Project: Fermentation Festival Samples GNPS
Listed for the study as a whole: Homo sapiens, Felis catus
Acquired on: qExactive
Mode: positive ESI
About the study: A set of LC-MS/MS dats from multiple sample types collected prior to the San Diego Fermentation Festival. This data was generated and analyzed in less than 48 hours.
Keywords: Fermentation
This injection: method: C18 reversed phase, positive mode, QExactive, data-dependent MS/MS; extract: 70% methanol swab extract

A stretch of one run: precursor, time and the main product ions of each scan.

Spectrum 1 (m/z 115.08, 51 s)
strong (>30%): 114.9712 115.0754 115.0945
weak (<5%): 115.0394 115.0544 115.1227

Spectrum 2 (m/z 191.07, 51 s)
strong (>30%): 139.9819 167.9767
medium (5-30%): 116.9663 154.9690 191.0677

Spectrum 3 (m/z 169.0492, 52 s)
strong (>30%): 109.0286 141.0544 169.0492
medium (5-30%): 109.0649 111.0078 111.0442 123.0804 126.0311 154.0258
weak (<5%): 151.0750

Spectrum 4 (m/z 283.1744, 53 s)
strong (>30%): 133.0858 265.1407
medium (5-30%): 177.1118 225.1092 265.0171

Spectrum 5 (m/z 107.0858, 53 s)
strong (>30%): 105.0701 107.0857

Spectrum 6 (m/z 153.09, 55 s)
strong (>30%): 107.0857 111.0442 125.0597 135.0802 153.0908
medium (5-30%): 107.0492 109.0649 109.1013 110.0365 111.0806 121.0283 125.0959 135.1166
weak (<5%): 117.0701 129.9856

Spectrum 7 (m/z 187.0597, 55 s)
strong (>30%): 127.0389 155.0336
medium (5-30%): 109.0285 123.0804 141.0544 151.0751
weak (<5%): 141.0908 169.0491 187.0602

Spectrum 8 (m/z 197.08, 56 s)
strong (>30%): 151.0387 179.0700
medium (5-30%): 107.0858 109.0649 109.1014 119.0856 125.0596 133.1012 137.0599 137.0960 151.0750 151.1115 161.0959 179.1057 197.0795
weak (<5%): 121.0649 153.0906

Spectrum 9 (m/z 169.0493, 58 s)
strong (>30%): 141.0544 169.0492
medium (5-30%): 109.0286 111.0077 123.0805 125.0598 126.0311 154.0258
weak (<5%): 111.0441

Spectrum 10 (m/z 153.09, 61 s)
strong (>30%): 107.0857 111.0443 125.0597 135.0804 153.0908
medium (5-30%): 107.0495 109.0649 109.1014 110.0365 111.0806 111.9688 117.0701 121.0286 125.0959 135.1167
weak (<5%): 105.0701 135.0441

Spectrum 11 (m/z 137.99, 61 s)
strong (>30%): 114.9710 137.9867

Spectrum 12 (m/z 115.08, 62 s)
strong (>30%): 114.9711 115.0755 115.0946
medium (5-30%): 115.0541

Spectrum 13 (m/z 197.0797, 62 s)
strong (>30%): 151.0387 179.0700
medium (5-30%): 125.0596 133.1010 137.0598 137.0958 151.0749 151.1115 179.1056 197.0797
weak (<5%): 109.0650 109.1014 119.0859 161.0958

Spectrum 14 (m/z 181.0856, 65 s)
strong (>30%): 135.0804 163.0751 181.0856
medium (5-30%): 105.0703 107.0858 111.0806 111.9686 117.0700 121.0649 121.1013 123.0441 123.0805 138.9857 139.0752 139.9819 153.0909 163.1113
weak (<5%): 109.0651 116.9665 125.0596 135.1165 145.1010

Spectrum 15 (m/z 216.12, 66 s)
strong (>30%): 181.0856
medium (5-30%): 135.0804 139.0752 163.0750 192.9478 199.0962
weak (<5%): 153.0907

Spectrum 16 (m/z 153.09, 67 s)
strong (>30%): 107.0857 109.1014 111.0443 125.0598 135.0803 135.1167 153.0908
medium (5-30%): 107.0493 109.0650 110.0366 111.0805 111.9686 117.0698 121.0286 125.0962

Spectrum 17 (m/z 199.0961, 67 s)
strong (>30%): 135.0803 163.0751 181.0857
medium (5-30%): 107.0857 111.0807 111.1169 121.0648 123.0440 139.0751 140.0466 153.0908 155.0700
weak (<5%): 117.0698 193.9473 199.0959

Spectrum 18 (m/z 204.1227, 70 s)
strong (>30%): 123.0805 139.9820 151.0753 169.0858 187.0962
medium (5-30%): 141.0910

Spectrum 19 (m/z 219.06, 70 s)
strong (>30%): 195.9432
medium (5-30%): 172.9430 177.9327 184.1048 194.9434 203.1430 219.0612

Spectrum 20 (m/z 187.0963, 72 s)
strong (>30%): 123.0805 151.0752
medium (5-30%): 105.0701 141.0908 169.0856 187.0964

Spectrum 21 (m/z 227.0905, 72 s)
strong (>30%): 109.1012 123.0805 125.0597 125.0960 151.1114 155.0699 167.0700 178.0620 181.0495 181.0855 209.0807 209.1162 227.0890
medium (5-30%): 107.0856 121.1010 135.0804 139.0753 140.0472 149.0958 163.1107 167.1058 191.1062

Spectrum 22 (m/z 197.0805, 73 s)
strong (>30%): 151.0388 179.0700
medium (5-30%): 125.0597 151.0746 197.0804
weak (<5%): 137.0959 179.1054

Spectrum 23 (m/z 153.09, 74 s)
strong (>30%): 107.0858 109.1014 111.0443 125.0598 135.1167 153.0908
medium (5-30%): 107.0494 109.0649 110.0366 111.0806 121.0283 125.0961 135.0804
weak (<5%): 111.9684 129.9856 141.9704

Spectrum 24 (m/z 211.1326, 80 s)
strong (>30%): 109.0650 133.1010 135.0803 151.1115 153.0908 169.1220 200.9183
medium (5-30%): 105.0335 107.0857 109.1015 111.0805 123.0804 125.0597 149.0593 165.0906 165.1268 175.1112 182.9077 190.9341 193.0848 193.1219 211.1316

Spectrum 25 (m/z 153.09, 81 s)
strong (>30%): 107.0857 111.0442 125.0597
medium (5-30%): 109.0649 109.1013 110.0366 111.0806 121.0281 125.0959 135.0802 135.1166 153.0908
weak (<5%): 117.0699

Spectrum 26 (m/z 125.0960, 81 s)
strong (>30%): 107.0857 125.0960
medium (5-30%): 105.0700 111.0442
weak (<5%): 107.0493

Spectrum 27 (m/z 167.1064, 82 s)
strong (>30%): 107.0857 109.0649 121.1011 149.0959 167.1062
medium (5-30%): 102.9704 105.0336 105.0703 107.0493 115.9699 121.0649 125.0600 125.0958 125.9862 131.0850 138.9856 139.0752 143.9657 143.9747 149.0228 149.0598
weak (<5%): 111.0807

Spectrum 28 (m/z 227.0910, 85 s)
strong (>30%): 167.0700 178.0621 181.0492 209.0805
medium (5-30%): 107.0855 109.0653 109.1014 121.1010 123.0806 125.0598 125.0958 133.1011 139.0753 140.0462 151.1116 155.0700 166.0621 181.0856 195.0649 209.1147 209.1541 227.0903

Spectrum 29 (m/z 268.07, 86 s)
strong (>30%): 153.0538 185.0807 216.8900 234.9013 244.8854
medium (5-30%): 110.9758 115.0388 116.9854 158.9965 161.0117 177.0069 210.1213 223.0553 237.0296 245.0309

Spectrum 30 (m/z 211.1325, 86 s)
strong (>30%): 109.0649 133.1012 135.0804 151.1114 153.0907 169.1220 193.1218 200.9183 211.1310
medium (5-30%): 105.0334 105.0702 107.0856 111.0805 123.0803 125.0597 149.0596 165.0911 165.1271 175.1112 182.9079 190.9339 193.0845

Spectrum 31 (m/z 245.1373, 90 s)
strong (>30%): 125.0962 189.1118 245.1360
medium (5-30%): 101.0600 105.0337 107.0857 125.0599 135.0805 139.0749 153.0905 167.1064 171.1010 179.1064 191.1063 209.1165 221.9937 227.1270
weak (<5%): 109.1017 111.0805 123.0808 129.0552 163.1114

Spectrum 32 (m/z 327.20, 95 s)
strong (>30%): 133.0858
medium (5-30%): 177.1120

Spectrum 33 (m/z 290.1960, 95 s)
strong (>30%): 231.0127 249.0234 267.0339
medium (5-30%): 107.0861 116.9658 195.0126 205.0343 207.0129 209.1537 221.0283 223.0436
weak (<5%): 183.0120

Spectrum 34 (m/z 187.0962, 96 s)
strong (>30%): 123.0805
medium (5-30%): 105.0701 141.0908 151.0752 169.0856 187.0963

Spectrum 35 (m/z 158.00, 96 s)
strong (>30%): 106.9922 125.0025
medium (5-30%): 111.9687

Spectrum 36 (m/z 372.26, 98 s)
strong (>30%): 133.0858 286.0094
medium (5-30%): 177.1123 269.9807 285.0087

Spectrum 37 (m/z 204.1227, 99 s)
strong (>30%): 123.0804 141.0907 151.0751 169.0855 187.0961
medium (5-30%): 105.0700 139.9819

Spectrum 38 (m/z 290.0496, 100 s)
strong (>30%): 249.0233 267.0340
medium (5-30%): 107.0859 195.0129 207.0127 209.1529 221.0285 223.0446 230.1386 231.0125
weak (<5%): 205.0343

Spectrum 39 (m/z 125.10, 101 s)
strong (>30%): 107.0858 125.0961
medium (5-30%): 105.0704 107.0494

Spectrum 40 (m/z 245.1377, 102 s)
strong (>30%): 125.0960 189.1119 245.1371
medium (5-30%): 105.0338 107.0859 153.0905 171.1010 209.1162 221.9940 227.1273
weak (<5%): 109.0653 125.0597 135.0795 163.1115 167.1071

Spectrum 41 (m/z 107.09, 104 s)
strong (>30%): 105.0702

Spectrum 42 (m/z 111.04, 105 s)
strong (>30%): 108.7066

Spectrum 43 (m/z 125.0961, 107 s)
strong (>30%): 107.0858 125.0961
medium (5-30%): 105.0703 109.0650

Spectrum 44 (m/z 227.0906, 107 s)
strong (>30%): 123.0805 140.0466 155.0700 181.0492 209.0804
medium (5-30%): 107.0858 109.1013 121.1015 123.0440 125.0962 127.1117 133.1012 135.0804 149.0961 151.1115 167.1064 173.1318 181.0831 191.1429 209.1149 209.1532 227.0900

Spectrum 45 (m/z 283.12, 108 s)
strong (>30%): 265.1406

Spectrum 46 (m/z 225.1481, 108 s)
strong (>30%): 107.0858 119.0855 121.1013 123.0806 139.0752 149.0959 161.1325 165.1272 167.1066 189.1270 207.1377
medium (5-30%): 105.0701 109.0651 125.0960 137.0957 143.1065 147.0807 147.1167 161.0960 165.0905 189.0910 207.1008

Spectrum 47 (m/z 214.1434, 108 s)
strong (>30%): 155.1065 214.1434
medium (5-30%): 109.1012 154.1227 173.0115 190.9850 191.0219 196.1046 196.1334
weak (<5%): 119.0857 133.1015 179.1059 209.0342

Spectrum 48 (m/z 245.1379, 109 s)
strong (>30%): 125.0961 189.1119 245.1375
medium (5-30%): 105.0339 107.0857 109.1014 121.1018 123.0806 135.0802 153.0907 167.1060 171.1022 221.9934 227.1271
weak (<5%): 109.0650

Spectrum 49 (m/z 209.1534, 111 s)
strong (>30%): 107.0859 109.0648 123.0805 133.1011 149.0961 151.0751 151.1117 177.0538 209.1539
medium (5-30%): 109.1014 121.1012 131.0855 135.0804 139.1116 145.1014 149.0593 149.1323 153.0908 163.1117 173.1323 191.1063 191.1431

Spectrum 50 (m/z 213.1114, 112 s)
strong (>30%): 107.0857 111.0808 123.0807 125.0959 135.0807 137.0961 149.0959 153.0906 158.9964 167.0700 167.1064 177.0904 195.1021 204.0826 213.1124
medium (5-30%): 107.0493 109.1014 119.0855 121.1012 131.0854 147.1168 169.0855

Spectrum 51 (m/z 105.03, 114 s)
strong (>30%): 105.0337
weak (<5%): 103.0545

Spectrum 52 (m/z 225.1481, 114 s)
strong (>30%): 107.0857 119.0856 121.1013 123.0805 139.0752 149.0959 161.1323 165.1271 167.1068 207.1377
medium (5-30%): 109.0650 125.0959 135.0803 137.0959 141.0909 143.1063 147.1167 161.0958 179.1428 189.1272 207.1022 225.1459

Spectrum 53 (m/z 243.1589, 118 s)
strong (>30%): 107.0857 109.0650 123.0806 125.0961 149.0960 153.0909 207.1018 207.1378
medium (5-30%): 101.0601 109.1014 119.0856 121.1012 137.0959 139.0752 143.1067 161.0960 161.1323 167.1065 179.1066 189.0907 189.1273 225.1480

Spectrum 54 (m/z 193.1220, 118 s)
strong (>30%): 105.0703 107.0857 119.0855 133.0649 133.1012 135.0804 141.9785 147.0806 147.1165 161.0596 165.1273 169.9735 175.1115 193.1221
medium (5-30%): 109.0652 109.1014 119.0492 149.0233 151.1116 157.1011 175.0749 175.1480

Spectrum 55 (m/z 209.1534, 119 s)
strong (>30%): 107.0858 109.0650 121.1013 123.0805 133.1011 149.0959 151.0754 151.1116 173.1322 209.1535
medium (5-30%): 105.0702 119.0857 125.0962 131.0856 135.0804 139.1116 149.1323 163.1115 163.1478 177.0543 191.1060 191.1429

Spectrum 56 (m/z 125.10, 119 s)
strong (>30%): 107.0858 125.0961
weak (<5%): 105.0702 107.0494 109.0646

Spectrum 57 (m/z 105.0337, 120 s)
strong (>30%): 105.0338
weak (<5%): 103.0545

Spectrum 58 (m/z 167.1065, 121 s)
strong (>30%): 105.0337 107.0857 121.1012 149.0959 167.1062
medium (5-30%): 105.0702 109.0650 121.0643 123.0804 123.1170 125.0960 131.0854 139.1115 143.9742 149.0597
weak (<5%): 125.0596 149.0230

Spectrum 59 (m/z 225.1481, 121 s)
strong (>30%): 107.0858 119.0856 121.1012 123.0805 125.0961 139.0752 149.0959 161.1321 165.1271 207.1376
medium (5-30%): 109.0648 111.0807 137.0959 143.1063 147.1165 161.0957 167.1065 179.1066 179.1425 189.0906 189.1271 207.1022

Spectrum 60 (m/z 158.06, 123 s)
strong (>30%): 106.9922 125.0025

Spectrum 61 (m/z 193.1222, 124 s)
strong (>30%): 105.0701 133.1011 147.1166 175.1116 193.1219
medium (5-30%): 107.0858 119.0491 119.0857 121.0650 133.0647 135.0804 135.1170 142.0774 147.0804 149.0232 151.0757 151.1116 157.1009 161.0594 165.1271 169.9729 175.0746

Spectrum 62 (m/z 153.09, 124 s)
strong (>30%): 107.0857 109.1014 111.0806 125.0961 135.0803 135.1166 153.0908
medium (5-30%): 105.0700 109.0651 111.0443 111.9686 117.0700 121.0285 125.0600
weak (<5%): 107.0488

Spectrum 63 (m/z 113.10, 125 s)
strong (>30%): 113.0963
weak (<5%): 108.5828 108.6366
